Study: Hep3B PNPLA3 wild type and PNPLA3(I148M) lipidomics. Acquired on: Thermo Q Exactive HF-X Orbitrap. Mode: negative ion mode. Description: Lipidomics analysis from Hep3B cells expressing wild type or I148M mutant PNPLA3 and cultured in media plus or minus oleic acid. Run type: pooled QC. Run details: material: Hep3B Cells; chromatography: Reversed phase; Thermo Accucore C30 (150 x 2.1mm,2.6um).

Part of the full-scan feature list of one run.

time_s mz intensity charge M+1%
1216 226.966 2.8e5 1 14
1216 404.929 1.1e5 1 21
1216 215.005 7.3e4 - -
1216 242.176 5.7e4 - -
1217 1003.798 9.8e4 1 57
1217 261.010 4.2e4 - -
1217 218.996 4.0e4 - -
1218 977.782 1.3e5 1 77
1218 268.954 4.2e4 - -
1219 362.941 1.4e5 1 20
1219 248.892 1.4e5 - -
1219 248.988 4.5e4 - -
1220 249.032 2.1e5 - -
1220 267.010 1.7e5 - -
1221 371.901 5.8e4 - -
1221 1485.060 3.9e4 - -
1222 378.918 3.3e5 - -
1222 214.449 9.0e4 - -
1222 736.585 5.9e4 - -
1222 1459.043 4.8e4 - -
1222 232.914 4.3e4 - -
1223 536.884 1.6e5 - -
1223 588.897 1.0e5 - -
1223 333.938 6.5e4 - -
1223 953.781 5.6e4 1 63
1223 488.894 4.2e4 - -
1223 530.867 4.1e4 - -
1224 504.936 2.7e5 - -
1224 521.913 2.1e5 - -
1224 274.976 1.9e5 - -
1224 813.598 1.1e5 - -
1224 1432.025 7.0e4 1 62
1224 640.595 6.7e4 - -
1224 273.980 5.3e4 - -
1224 285.031 5.1e4 - -
1224 280.898 5.1e4 - -
1224 597.546 5.0e4 - -
1224 328.980 4.4e4 - -
1224 520.886 4.2e4 - -
1224 410.952 3.9e4 - -
